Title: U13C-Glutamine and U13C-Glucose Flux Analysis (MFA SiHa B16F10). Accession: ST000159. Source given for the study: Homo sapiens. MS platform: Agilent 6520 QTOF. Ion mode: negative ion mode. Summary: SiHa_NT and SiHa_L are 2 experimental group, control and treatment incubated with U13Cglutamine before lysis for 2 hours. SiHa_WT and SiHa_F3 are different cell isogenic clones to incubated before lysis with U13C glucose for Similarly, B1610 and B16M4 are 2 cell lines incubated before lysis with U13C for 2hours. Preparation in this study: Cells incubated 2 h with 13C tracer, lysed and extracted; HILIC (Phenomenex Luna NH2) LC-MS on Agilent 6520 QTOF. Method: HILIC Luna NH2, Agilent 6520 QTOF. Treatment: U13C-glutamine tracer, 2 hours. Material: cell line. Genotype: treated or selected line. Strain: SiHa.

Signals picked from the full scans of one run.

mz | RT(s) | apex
354.854 | 1730 | 1.4e3
416.872 | 1730 | 1.3e3
494.956 | 1730 | 1.2e3
285.048 | 1731 | 2.3e3
287.912 | 1731 | 1.1e3
196.904 | 1732 | 1.3e3
272.103 | 1732 | 1.2e3
520.847 | 1732 | 1.0e3
194.904 | 1733 | 2.1e3
660.200 | 1733 | 1.5e3
233.048 | 1733 | 1.4e3
465.146 | 1734 | 1.7e3
407.264 | 1734 | 1.3e3
433.282 | 1734 | 1.0e3
194.937 | 1735 | 2.6e3
264.007 | 1735 | 2.2e3
330.991 | 1735 | 1.3e3
659.199 | 1736 | 3.1e3
753.563 | 1736 | 1.2e3
196.992 | 1736 | 1.1e3
261.127 | 1736 | 1.1e3
883.533 | 1737 | 1.5e3
291.099 | 1737 | 1.2e3
517.089 | 1737 | 1.1e3
268.155 | 1737 | 1.0e3
249.026 | 1738 | 1.5e3
494.947 | 1738 | 1.2e3
155.060 | 1738 | 1.1e3
325.025 | 1738 | 1.0e3
284.267 | 1740 | 1.1e3
719.216 | 1740 | 1.0e3
134.973 | 1740 | 1.0e3
176.928 | 1741 | 1.2e3
192.903 | 1742 | 1.6e3
859.533 | 1742 | 1.2e3
195.033 | 1744 | 2.0e3
249.029 | 1747 | 1.8e3
760.513 | 1750 | 1.4e3
194.937 | 1751 | 3.2e3
275.106 | 1752 | 2.1e3
494.952 | 1752 | 1.3e3
254.908 | 1752 | 1.1e3
260.917 | 1752 | 1.0e3
261.127 | 1753 | 1.0e3
862.553 | 1754 | 2.6e3
786.528 | 1754 | 1.6e3
413.862 | 1756 | 1.6e3
285.048 | 1759 | 2.3e3
793.316 | 1759 | 1.6e3
673.254 | 1759 | 1.4e3
354.853 | 1759 | 1.3e3
199.168 | 1759 | 1.0e3
444.968 | 1760 | 1.1e3
885.548 | 1761 | 3.3e3
120.038 | 1762 | 1.6e3
137.936 | 1762 | 1.5e3
233.045 | 1764 | 1.9e3
752.562 | 1765 | 1.9e3
778.574 | 1765 | 1.6e3
275.106 | 1766 | 2.3e3
267.147 | 1766 | 1.6e3
312.901 | 1766 | 1.4e3
318.148 | 1766 | 1.3e3
293.178 | 1767 | 1.1e3
150.937 | 1768 | 1.1e3
199.171 | 1768 | 1.1e3
214.913 | 1769 | 1.5e3
519.849 | 1769 | 1.2e3
297.153 | 1771 | 1.0e3
443.133 | 1772 | 1.2e3
399.863 | 1774 | 1.0e3
747.531 | 1774 | 1.0e3
770.569 | 1775 | 2.9e3
748.532 | 1775 | 1.0e3
254.907 | 1775 | 9.9e2
285.096 | 1776 | 3.1e3
249.025 | 1776 | 1.7e3
287.909 | 1776 | 1.0e3
196.902 | 1777 | 1.2e3
768.550 | 1777 | 1.0e3
918.520 | 1778 | 2.0e3
364.889 | 1778 | 1.1e3
265.004 | 1779 | 1.3e3
847.621 | 1780 | 1.1e3
234.923 | 1781 | 2.7e3
247.046 | 1781 | 2.3e3
746.558 | 1781 | 2.2e3
312.903 | 1784 | 1.6e3
195.034 | 1785 | 1.5e3
771.572 | 1786 | 1.5e3
311.900 | 1787 | 1.3e3
413.859 | 1788 | 1.2e3
330.986 | 1788 | 1.0e3
332.271 | 1789 | 1.7e3
254.905 | 1789 | 1.1e3
194.936 | 1790 | 3.0e3
919.522 | 1790 | 1.1e3
380.906 | 1791 | 1.1e3
177.039 | 1792 | 2.0e3
297.149 | 1792 | 1.1e3
270.883 | 1794 | 1.7e3
996.498 | 1794 | 1.3e3
864.568 | 1795 | 2.1e3
392.291 | 1795 | 2.0e3
334.143 | 1795 | 1.2e3
889.576 | 1796 | 1.9e3
888.568 | 1797 | 2.0e3
820.589 | 1798 | 1.9e3
890.582 | 1799 | 9.8e2
863.564 | 1800 | 3.2e3
795.311 | 1800 | 1.2e3
293.173 | 1800 | 1.1e3
176.929 | 1803 | 1.4e3
270.881 | 1804 | 1.8e3
291.096 | 1804 | 9.9e2
291.102 | 1805 | 1.2e3
194.932 | 1806 | 2.9e3
599.233 | 1806 | 1.3e3
297.028 | 1806 | 1.1e3
793.308 | 1807 | 3.0e3
355.998 | 1807 | 1.0e3
788.544 | 1808 | 2.4e3
177.041 | 1808 | 1.8e3
465.146 | 1808 | 1.4e3
311.902 | 1808 | 1.1e3
249.025 | 1809 | 1.7e3
289.057 | 1810 | 2.5e3
831.284 | 1812 | 1.4e3
267.149 | 1812 | 1.1e3
829.286 | 1813 | 1.8e3
875.667 | 1813 | 1.0e3
332.268 | 1814 | 1.6e3
726.578 | 1815 | 2.6e3
794.311 | 1815 | 2.2e3
870.622 | 1816 | 3.0e3
830.288 | 1817 | 1.3e3
443.131 | 1817 | 1.2e3
761.577 | 1817 | 1.2e3
177.040 | 1821 | 2.0e3
312.986 | 1821 | 1.3e3
291.101 | 1821 | 1.1e3
458.834 | 1821 | 1.1e3
285.046 | 1822 | 2.3e3
199.170 | 1822 | 1.1e3
318.888 | 1823 | 1.5e3
763.562 | 1823 | 1.5e3
443.128 | 1823 | 1.4e3
599.229 | 1823 | 1.1e3
409.237 | 1826 | 1.2e3
294.889 | 1828 | 1.6e3
265.006 | 1828 | 1.1e3
356.994 | 1831 | 2.9e3
289.058 | 1831 | 2.7e3
249.028 | 1831 | 2.0e3
253.020 | 1832 | 2.2e3
291.096 | 1832 | 1.0e3
325.028 | 1833 | 1.8e3
844.606 | 1834 | 3.0e3
442.134 | 1834 | 1.2e3
753.565 | 1835 | 1.1e3
194.933 | 1836 | 2.4e3
233.047 | 1836 | 1.8e3
822.588 | 1836 | 1.2e3
465.150 | 1837 | 1.7e3
443.130 | 1837 | 1.6e3
415.874 | 1839 | 1.4e3
311.902 | 1839 | 1.1e3
261.055 | 1839 | 1.1e3
728.563 | 1840 | 9.8e2
192.069 | 1842 | 1.5e3
875.666 | 1842 | 1.1e3
872.668 | 1843 | 3.1e3
270.881 | 1843 | 1.9e3
845.631 | 1843 | 1.6e3
417.072 | 1844 | 1.6e3
176.930 | 1844 | 1.1e3
233.044 | 1845 | 1.7e3
235.179 | 1845 | 1.5e3
494.949 | 1845 | 1.0e3
284.267 | 1845 | 1.0e3
264.008 | 1846 | 1.4e3
982.999 | 1847 | 2.3e3
272.101 | 1848 | 1.0e3
818.588 | 1849 | 1.2e3
209.065 | 1849 | 9.9e2
415.873 | 1850 | 1.1e3
263.102 | 1851 | 1.1e3
254.908 | 1851 | 1.1e3
195.034 | 1853 | 1.5e3
214.911 | 1853 | 1.2e3
578.817 | 1856 | 1.1e3
367.245 | 1856 | 1.0e3
209.069 | 1859 | 1.2e3
234.920 | 1860 | 1.8e3
173.076 | 1862 | 1.2e3
291.100 | 1862 | 1.0e3
261.128 | 1862 | 1.0e3
249.032 | 1863 | 1.9e3
875.648 | 1863 | 1.2e3
288.909 | 1864 | 2.2e3
